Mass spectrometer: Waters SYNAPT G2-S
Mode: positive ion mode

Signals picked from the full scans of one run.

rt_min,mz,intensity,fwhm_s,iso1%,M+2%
6.07,433.146,3.7e3,25,-,-
6.07,316.194,2.0e3,29,-,-
6.07,209.116,1.5e3,41,-,-
6.13,105.071,3.2e3,46,-,-
6.13,121.065,2.6e3,25,-,-
6.13,227.143,1.5e3,45,-,-
6.13,379.173,1.4e3,38,-,-
6.13,152.063,1.3e3,79,-,-
6.13,322.201,1.0e3,34,-,-
6.19,128.063,2.6e3,82,-,-
6.19,233.154,2.5e3,75,-,-
6.19,355.209,2.3e3,24,-,-
6.19,133.065,1.1e3,29,-,-
6.19,397.185,1.1e3,41,-,-
6.19,511.215,1.0e3,33,-,-
6.19,215.144,6.9e2,21,-,-
6.27,159.117,3.8e3,79,-,-
6.27,187.149,3.5e3,58,-,-
6.27,429.173,3.4e3,29,-,-
6.27,381.189,3.2e3,38,-,-
6.27,293.173,3.2e3,29,-,-
6.27,195.138,3.0e3,17,-,-
6.27,303.157,2.7e3,63,-,-
6.27,479.184,2.5e3,29,-,-
6.27,211.148,2.2e3,67,-,-
6.27,291.158,1.9e3,70,-,-
6.27,165.070,1.8e3,83,-,-
6.27,360.184,1.4e3,58,-,-
6.33,281.136,3.2e3,33,-,-
6.33,527.245,3.0e3,33,-,-
6.33,362.200,2.9e3,46,-,-
6.33,118.066,2.5e3,74,-,-
6.33,259.132,2.3e3,63,-,-
6.33,317.136,1.9e3,21,-,-
6.33,137.060,1.3e3,46,-,-
6.33,197.133,1.1e3,70,-,-
6.41,130.050,3.5e3,21,-,-
6.41,401.213,2.8e3,41,-,-
6.41,395.239,2.7e3,51,-,-
6.41,249.185,2.6e3,50,-,-
6.41,275.201,2.4e3,21,-,-
6.41,525.230,2.3e3,38,-,-
6.41,232.997,2.2e3,70,-,-
6.41,503.224,2.1e3,58,-,-
6.41,273.185,2.1e3,62,-,-
6.41,291.195,1.8e3,78,-,-
6.41,325.199,1.6e3,38,-,-
6.41,315.194,1.4e3,36,-,-
6.47,169.123,3.9e3,24,-,-
6.47,135.081,3.9e3,21,-,-
6.47,451.156,3.8e3,25,-,-
6.47,411.235,3.8e3,29,-,-
6.47,509.235,3.7e3,16,-,-
6.47,172.976,3.5e3,58,-,-
6.47,533.234,3.3e3,53,-,-
6.47,305.173,3.2e3,21,-,-
6.47,427.194,2.8e3,33,-,-
6.47,339.178,2.4e3,38,-,-
6.47,177.128,2.1e3,79,-,-
6.47,361.163,1.7e3,41,-,-
6.47,377.194,1.6e3,67,-,-
6.47,497.235,1.5e3,55,-,-
6.47,333.168,1.5e3,21,-,-
6.47,307.153,1.4e3,41,-,-
6.47,333.205,1.3e3,65,-,-
6.47,433.219,1.3e3,50,-,-
6.47,389.193,1.2e3,49,-,-
6.47,319.242,1.1e3,21,-,-
6.47,252.159,9.9e2,22,-,-
6.55,277.216,3.9e3,16,-,-
6.55,197.081,3.6e3,25,-,-
6.55,249.148,3.2e3,29,-,-
6.55,247.169,2.9e3,70,-,-
6.55,353.194,2.8e3,38,-,-
6.55,185.133,2.3e3,79,-,-
6.55,337.162,2.2e3,41,-,-
6.55,335.184,2.2e3,46,-,-
6.55,393.189,2.2e3,21,-,-
6.55,551.244,1.7e3,55,-,-
6.55,191.144,1.3e3,79,-,-
6.55,251.163,1.2e3,38,-,-
6.61,177.092,3.1e3,34,-,-
6.61,301.141,2.9e3,34,-,-
6.61,263.163,2.9e3,46,-,-
6.61,245.154,2.6e3,50,-,-
6.61,203.143,2.2e3,70,-,-
6.61,277.179,1.8e3,29,-,-
6.61,229.158,1.3e3,87,-,-
6.61,305.136,1.2e3,33,-,-
6.67,215.106,3.3e3,16,-,-
6.67,221.154,3.2e3,67,-,-
6.67,433.184,3.0e3,29,-,-
6.67,429.208,2.2e3,24,-,-
6.67,319.153,1.9e3,55,-,-
6.67,467.188,1.7e3,29,-,-
6.67,495.219,1.7e3,82,-,-
6.75,375.178,3.5e3,29,-,-
6.75,147.117,3.4e3,65,-,-
6.75,428.279,3.4e3,25,-,-
6.75,307.190,2.6e3,17,-,-
6.75,193.122,2.2e3,34,-,-
6.75,407.204,2.1e3,58,-,-
6.75,507.218,1.7e3,36,-,-
6.75,395.204,1.3e3,70,-,-
6.75,123.081,1.0e3,33,-,-
6.75,423.201,9.3e2,24,-,-
6.81,363.178,3.6e3,17,-,-
6.81,173.133,3.6e3,41,-,-
6.81,419.239,3.0e3,29,-,-
6.81,217.159,2.6e3,55,-,-
6.81,213.164,2.6e3,53,-,-
6.81,241.195,2.5e3,29,-,-
6.81,267.123,2.4e3,38,-,-
6.81,309.167,2.4e3,65,-,-
6.81,539.281,2.1e3,33,-,-
6.81,377.190,1.9e3,29,-,-
6.81,329.248,1.5e3,46,-,-
6.81,373.199,1.4e3,49,-,-
6.81,207.101,1.4e3,21,-,-
6.81,287.164,1.2e3,29,-,-
6.89,521.270,3.7e3,21,-,-
6.89,207.174,3.6e3,25,-,-
6.89,409.219,3.4e3,63,-,-
6.89,175.149,3.3e3,38,-,-
6.89,251.200,3.2e3,22,-,-
6.89,321.168,3.1e3,82,-,-
6.89,309.204,2.9e3,13,-,-
6.89,391.209,2.9e3,55,-,-
6.89,301.180,2.8e3,21,-,-
6.89,365.194,2.8e3,50,-,-
6.89,347.184,2.7e3,37,-,-
6.89,149.133,2.7e3,41,-,-
6.89,201.164,2.5e3,70,-,-
6.89,171.117,2.2e3,29,-,-
6.89,541.296,2.2e3,29,-,-
6.89,426.192,2.1e3,25,-,-
6.89,351.178,1.9e3,58,-,-
6.89,417.225,1.4e3,54,-,-
6.89,593.368,1.3e3,25,-,-
6.89,414.270,1.0e3,45,-,-
6.89,363.215,8.6e2,34,-,-
6.95,303.170,3.7e3,41,-,-
6.95,413.304,2.7e3,29,-,-
6.95,575.356,2.2e3,25,-,-
6.95,405.262,2.0e3,25,-,-
6.95,337.198,1.3e3,50,-,-
6.95,259.169,1.2e3,66,-,-
6.95,359.220,8.0e2,46,-,-
7.03,449.251,3.4e3,12,-,-
7.03,563.282,3.3e3,16,-,-
7.03,467.224,2.6e3,24,-,-
7.03,379.210,2.3e3,24,-,-
7.03,321.258,2.1e3,20,-,-
7.03,231.174,2.1e3,50,-,-
7.03,567.277,2.0e3,25,-,-
7.03,375.214,1.8e3,41,-,-
7.03,333.167,1.2e3,20,-,-
7.03,207.137,1.1e3,20,-,-
7.03,217.195,7.5e2,37,-,-
7.09,523.288,3.2e3,17,-,-
7.09,537.266,2.5e3,41,-,-
7.09,163.149,2.5e3,29,-,-
7.09,435.235,2.1e3,41,-,-
7.09,417.152,2.1e3,15,-,-
7.09,319.226,1.8e3,29,-,-
7.09,453.247,1.5e3,12,-,-
7.09,559.251,1.1e3,28,-,-
7.09,517.239,1.0e3,32,-,-
7.09,477.245,7.4e2,29,-,-
7.15,325.162,3.4e3,20,-,-
7.15,401.231,1.0e3,17,-,-
7.15,190.934,6.6e2,28,-,-
7.15,271.242,6.0e2,28,-,-
7.23,455.263,3.3e3,20,-,-
7.23,337.235,2.8e3,17,-,-
7.23,555.311,1.9e3,17,-,-
7.23,261.221,1.8e3,17,-,-
7.23,140.069,1.7e3,45,-,-
7.23,288.160,1.5e3,15,-,-
7.23,383.170,1.4e3,25,-,-
7.23,417.189,4.9e2,25,-,-
7.23,337.202,4.5e2,32,-,-
7.29,457.240,2.0e3,37,-,-
7.29,471.255,1.6e3,28,-,-
7.37,203.180,3.5e3,17,-,-
7.37,495.255,3.4e3,20,26,-
7.37,217.032,2.6e3,17,-,-
7.37,271.188,2.5e3,13,-,-
7.37,493.240,1.4e3,21,-,-
7.37,371.166,1.4e3,25,-,-
7.37,491.223,1.0e3,21,-,-
7.37,293.210,1.0e3,57,-,-
7.37,335.183,1.0e3,17,-,-
7.37,485.271,8.9e2,13,-,-
7.37,327.231,6.1e2,41,-,-
7.37,347.221,5.2e2,32,-,-
7.37,343.225,4.9e2,16,-,-
7.37,407.202,4.2e2,41,-,-
7.37,207.109,3.7e2,23,-,-
7.43,319.190,3.3e3,25,-,-
